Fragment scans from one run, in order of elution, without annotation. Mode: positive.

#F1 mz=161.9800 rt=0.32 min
+++ (over 50%)	156.975
+ (up to 15%)	157.976, 118.086, 138.964, 60.081, 103.039, 102.055, 102.091, 161.979, 84.044

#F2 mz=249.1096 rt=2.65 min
+++ (over 50%)	249.110
++ (15 to 50%)	231.055
+ (up to 15%)	213.043, 246.825, 72.991, 157.156

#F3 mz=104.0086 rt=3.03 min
+++ (over 50%)	97.008
++ (15 to 50%)	78.997
+ (up to 15%)	60.987, 99.003, 58.066

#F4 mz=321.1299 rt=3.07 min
+++ (over 50%)	321.132
++ (15 to 50%)	299.117
+ (up to 15%)	303.132, 317.127, 261.125, 130.879, 100.040

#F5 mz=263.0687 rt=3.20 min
+++ (over 50%)	263.070, 245.070
++ (15 to 50%)	253.086, 235.075, 227.060, 207.080
+ (up to 15%)	93.070, 203.985, 199.027, 175.028, 176.166, 76.956

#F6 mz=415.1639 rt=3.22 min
+++ (over 50%)	245.070
++ (15 to 50%)	263.080, 227.059, 415.164
+ (up to 15%)	246.073, 209.048

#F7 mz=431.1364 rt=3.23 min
+++ (over 50%)	261.042
+ (up to 15%)	413.124, 243.031, 225.020, 262.046, 123.042, 364.262, 319.773

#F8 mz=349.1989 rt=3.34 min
+++ (over 50%)	349.197
+ (up to 15%)	163.099, 251.785, 164.103

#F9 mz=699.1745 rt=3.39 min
+++ (over 50%)	387.075, 369.065
++ (15 to 50%)	343.085, 325.075
+ (up to 15%)	249.042, 370.068, 388.077, 267.054, 326.079, 231.033, 299.096, 317.105, 344.091, 509.711, 361.098, 421.281, 465.115, 94.915

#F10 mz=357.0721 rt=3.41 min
+++ (over 50%)	339.062
++ (15 to 50%)	357.071
+ (up to 15%)	340.063, 355.077, 260.073, 109.059, 280.153, 148.810, 253.039, 93.048, 82.980

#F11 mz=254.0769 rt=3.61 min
+++ (over 50%)	231.061
++ (15 to 50%)	254.076, 179.107, 91.869, 214.123, 153.838, 103.965, 55.055

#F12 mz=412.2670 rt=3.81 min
+++ (over 50%)	412.264
+ (up to 15%)	241.128, 210.793, 259.914

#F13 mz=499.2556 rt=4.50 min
+++ (over 50%)	287.117, 305.127
++ (15 to 50%)	269.106, 499.257
+ (up to 15%)	306.130, 288.120, 239.096, 251.096, 213.081, 231.091, 257.106

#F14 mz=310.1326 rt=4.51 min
+++ (over 50%)	287.117, 305.127
++ (15 to 50%)	269.106
+ (up to 15%)	251.096, 213.079, 239.096, 231.091, 288.121, 306.131, 81.070, 270.110, 257.106, 310.135, 109.065, 67.055

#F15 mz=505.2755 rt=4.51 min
+++ (over 50%)	275.123
+ (up to 15%)	467.260, 386.269, 276.127, 291.138, 253.141, 250.152, 387.274, 101.059, 373.328, 378.689, 83.969, 62.002

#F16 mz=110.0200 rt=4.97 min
+++ (over 50%)	87.004
+ (up to 15%)	96.009, 77.999, 81.070, 72.937, 67.055, 105.003, 88.004, 79.054, 86.007, 68.943, 90.948

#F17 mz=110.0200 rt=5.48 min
+++ (over 50%)	87.004
+ (up to 15%)	96.009, 77.999, 88.004, 67.055, 72.937, 97.010, 90.948, 81.070, 105.003

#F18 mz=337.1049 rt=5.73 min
+++ (over 50%)	337.105
+ (up to 15%)	64.978, 192.112, 151.905, 225.967, 303.048, 278.281, 325.401, 239.114

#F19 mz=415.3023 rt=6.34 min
+++ (over 50%)	415.304
++ (15 to 50%)	115.037, 119.086
+ (up to 15%)	64.978, 113.122, 78.031, 171.992, 51.992, 59.981

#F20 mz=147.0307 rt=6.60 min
+++ (over 50%)	124.015
+ (up to 15%)	123.964, 142.026, 122.019, 97.008, 64.928, 147.031

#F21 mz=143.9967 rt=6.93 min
+++ (over 50%)	79.018
++ (15 to 50%)	88.023, 121.966, 122.019, 84.960, 70.013
+ (up to 15%)	56.965, 62.929, 102.970, 120.965, 103.956, 55.055, 97.007, 129.031, 116.972, 61.928, 81.015, 80.016

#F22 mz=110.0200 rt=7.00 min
+++ (over 50%)	87.004
+ (up to 15%)	96.009, 77.999, 88.004, 67.055, 97.010, 69.070, 72.937, 81.070, 90.948, 55.055, 79.054

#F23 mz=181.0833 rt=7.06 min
+++ (over 50%)	116.972
++ (15 to 50%)	139.988, 56.965, 140.068, 123.080, 123.041
+ (up to 15%)	116.002, 181.084, 175.029, 148.962, 129.966, 72.097, 57.935

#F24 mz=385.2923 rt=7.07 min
+++ (over 50%)	385.293
++ (15 to 50%)	123.042
+ (up to 15%)	197.079, 237.208, 137.058, 271.199, 66.012, 107.018, 68.966

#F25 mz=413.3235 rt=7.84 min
+++ (over 50%)	413.323
+ (up to 15%)	123.041, 203.042, 263.319, 97.044

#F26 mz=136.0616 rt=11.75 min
+++ (over 50%)	136.062
+ (up to 15%)	136.087, 136.112, 136.022, 135.092, 135.067, 136.096

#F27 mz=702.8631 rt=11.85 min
+++ (over 50%)	226.952, 158.964
++ (15 to 50%)	90.977
+ (up to 15%)	362.926, 623.911, 388.313

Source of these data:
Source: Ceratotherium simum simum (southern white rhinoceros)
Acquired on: Q Exactive
Health: healthy
Setting: zoo
Sex: female
Material: feces
Latitude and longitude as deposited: 32.88 N, 117.23 W
Extract: methanol-water (1:1)
Method: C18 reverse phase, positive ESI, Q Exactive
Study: SD Zoo - Rhino fecal samples 2019
